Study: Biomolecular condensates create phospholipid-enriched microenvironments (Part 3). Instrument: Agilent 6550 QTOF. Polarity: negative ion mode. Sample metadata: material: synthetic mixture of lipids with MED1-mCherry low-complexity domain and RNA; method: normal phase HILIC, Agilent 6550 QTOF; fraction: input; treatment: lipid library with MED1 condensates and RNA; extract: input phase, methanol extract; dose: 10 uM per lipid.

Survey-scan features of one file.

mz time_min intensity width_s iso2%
439.032 18.19 4.9e4 88 -
306.026 18.22 4.7e4 62 -
141.018 18.26 6.5e6 97 -
357.029 18.27 8.6e4 126 -
169.018 18.85 8.1e4 519 -
76.970 19.00 4.7e4 176 -
61.988 19.10 6.1e4 26 -
117.020 19.12 2.3e5 25 -
232.979 19.13 4.2e4 84 -
186.974 19.15 3.8e5 157 -
200.989 19.15 8.4e4 159 -
174.956 19.15 5.4e4 74 -
103.004 19.15 4.9e4 24 -
483.136 19.17 1.1e5 24 15
154.949 19.17 9.1e4 100 -
173.958 19.17 5.3e4 100 -
172.958 19.18 4.9e5 117 -
208.935 19.20 5.9e4 21 -
187.974 19.20 4.3e4 155 -
94.981 19.21 2.5e5 225 -
123.012 19.21 4.9e4 148 -
108.996 19.25 1.9e5 214 -
171.067 19.30 2.5e5 48 -
405.159 19.31 4.6e4 116 -
319.115 19.33 2.2e5 302 -
327.081 19.33 6.5e4 215 -
313.065 19.41 2.7e5 217 -
315.042 19.43 3.4e5 313 -
123.044 19.68 4.9e4 132 -
145.039 19.70 2.7e5 144 -
262.069 19.98 5.2e4 154 -
155.002 20.01 3.2e5 562 -
294.091 20.21 4.3e4 185 -
291.086 20.39 2.0e7 198 2
247.094 20.42 6.2e4 191 -
291.153 20.49 1.3e6 142 -
343.996 21.88 1.4e6 182 -
342.000 21.91 8.5e4 195 -
259.921 22.77 4.2e4 219 -
232.925 22.79 2.1e5 287 -
364.930 22.79 8.0e4 207 -
351.914 22.82 8.6e4 195 -
336.899 22.87 3.4e5 206 -
335.902 22.89 7.8e4 203 -
292.946 22.89 4.5e4 227 -
350.915 22.90 3.7e5 194 -
484.880 22.90 2.0e5 126 -
440.873 22.90 1.2e5 155 -
349.918 22.90 9.0e4 193 -
260.919 22.90 4.3e4 210 -
380.906 22.92 3.4e5 148 -
258.921 22.92 2.0e5 220 -
483.883 22.92 1.3e5 123 -
486.878 22.92 4.6e4 129 -
394.921 22.94 1.5e5 135 -
588.854 22.94 8.3e4 110 27
498.895 22.94 4.8e4 99 30
272.937 22.95 1.4e5 226 -
246.941 22.95 1.0e5 287 -
292.892 22.95 9.0e4 277 -
310.902 22.95 7.3e4 242 -
587.856 22.97 6.3e4 115 -
439.876 22.97 5.7e4 151 -
257.925 22.97 5.4e4 217 -
379.909 22.99 1.6e5 143 -
393.925 22.99 6.8e4 134 -
382.904 22.99 6.2e4 160 -
352.912 23.00 5.9e4 202 -
338.897 23.00 5.3e4 212 -
276.932 23.00 5.1e4 227 -
441.873 23.00 4.0e4 160 -
395.921 23.02 4.2e4 123 -
316.944 23.04 4.6e4 152 -
485.880 23.07 7.2e4 121 -
340.001 23.09 5.1e4 141 -
302.929 23.12 5.9e4 159 -
487.050 23.25 6.0e4 231 -
505.061 23.37 4.7e4 218 -
305.101 23.53 1.6e7 318 -
290.100 23.53 2.3e5 333 -
273.073 23.71 1.3e5 331 -
307.104 23.75 3.3e5 307 -
611.205 23.76 7.4e4 119 -
194.906 23.86 4.8e4 182 -
292.088 24.67 1.2e6 93 -
291.085 24.74 1.1e7 98 -
293.089 24.74 2.3e5 96 -
138.988 24.92 6.3e4 435 -
153.003 25.19 7.1e4 240 -
141.017 25.63 5.4e5 58 -
251.093 26.00 4.4e4 15 -
156.991 26.01 5.9e5 6 9
329.039 26.01 1.5e5 6 10
343.055 26.01 9.3e4 6 -
366.995 26.01 4.1e4 5 19
237.058 26.05 5.1e4 21 -
